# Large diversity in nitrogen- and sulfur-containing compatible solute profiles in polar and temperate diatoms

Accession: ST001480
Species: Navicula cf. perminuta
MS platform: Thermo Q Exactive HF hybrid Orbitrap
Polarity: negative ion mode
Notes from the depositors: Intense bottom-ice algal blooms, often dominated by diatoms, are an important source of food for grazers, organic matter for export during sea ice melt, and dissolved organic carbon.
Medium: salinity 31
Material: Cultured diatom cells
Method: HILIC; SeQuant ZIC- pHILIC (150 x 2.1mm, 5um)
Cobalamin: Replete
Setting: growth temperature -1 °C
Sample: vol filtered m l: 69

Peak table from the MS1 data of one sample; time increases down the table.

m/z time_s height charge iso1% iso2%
194.940 647 5.5e5 - - -
114.935 647 2.6e5 - - -
206.163 647 1.5e5 - - -
262.994 647 9.8e4 - - -
217.030 648 4.1e5 - - -
91.021 648 1.3e5 - - -
112.039 648 1.2e5 - - -
141.001 649 1.5e5 - - -
100.039 649 1.2e5 - - -
298.990 650 2.6e5 - - -
442.187 651 1.6e5 - - -
64.000 652 1.6e5 - - -
143.034 653 2.9e5 - - -
60.869 654 6.0e5 - - -
177.041 654 2.8e5 - - -
95.013 654 9.2e4 - - -
113.023 655 6.1e5 - - -
216.036 655 1.3e5 - - -
259.013 655 9.9e4 - - -
234.932 655 8.4e4 - - -
131.035 656 4.9e5 - - -
134.035 656 4.7e5 - - -
61.027 656 2.7e5 - - -
359.120 657 2.5e5 - - -
213.074 657 2.3e5 - - -
335.123 657 2.2e5 - - -
141.016 657 1.4e5 - - -
91.021 657 1.4e5 - - -
60.957 658 2.7e5 - - -
93.045 658 2.2e5 - - -
112.985 658 1.8e5 - - -
60.974 658 1.6e5 - - -
95.975 658 8.7e4 - - -
60.982 658 6.6e5 - - -
120.056 658 5.7e5 - - -
131.035 658 5.4e5 - - -
148.051 658 5.2e5 - - -
150.066 658 4.1e5 - - -
65.997 658 2.9e5 - - -
162.067 658 2.6e5 - - -
147.067 658 2.3e5 - - -
177.078 658 1.9e5 - - -
198.078 658 1.6e5 - - -
80.916 658 1.2e5 - - -
121.040 658 1.2e5 - - -
288.121 658 9.9e4 - - -
121.051 659 5.1e5 - - -
161.045 659 4.1e5 - - -
171.012 659 3.0e5 - - -
173.082 659 1.3e5 - - -
235.954 660 1.3e5 - - -
329.025 660 1.2e5 - - -
61.027 661 3.0e5 - - -
91.058 662 4.6e5 - - -
130.050 662 2.0e5 - - -
119.034 662 1.7e5 - - -
125.899 662 1.4e5 - - -
153.016 662 9.0e4 - - -
242.052 663 2.3e5 - - -
103.998 663 1.2e5 - - -
61.010 664 1.9e5 - - -
249.056 666 2.9e5 - - -
112.998 666 1.4e5 - - -
61.005 667 2.8e5 - - -
233.064 667 2.0e5 - - -
298.115 667 1.4e5 - - -
311.169 667 8.9e4 - - -
87.019 668 9.5e4 - - -
330.141 669 4.4e5 - - -
145.051 669 4.2e5 - - -
274.078 669 3.8e5 - - -
114.019 669 2.1e5 - - -
292.017 669 1.8e5 - - -
60.974 669 1.8e5 - - -
305.012 669 1.6e5 - - -
117.018 669 1.5e5 - - -
143.107 670 1.5e5 - - -
367.149 670 1.2e5 - - -
181.014 671 3.1e5 - - -
343.136 672 5.0e5 - - -
325.126 672 2.3e5 - - -
193.072 672 1.8e5 - - -
138.066 672 1.7e5 - - -
286.103 672 1.4e5 - - -
141.001 672 1.3e5 - - -
112.039 672 1.2e5 - - -
113.035 673 3.5e5 - - -
299.098 673 3.2e5 - - -
163.024 673 1.2e5 - - -
481.165 674 3.9e5 - - -
66.009 674 3.5e5 - - -
108.019 674 1.8e5 - - -
121.040 674 1.7e5 - - -
88.003 674 9.1e4 - - -
227.486 675 2.0e5 - - -
201.019 675 1.6e5 - - -
129.055 675 1.5e5 - - -
146.058 676 3.1e5 - - -
61.026 676 2.7e5 - - -
335.095 676 1.9e5 - - -
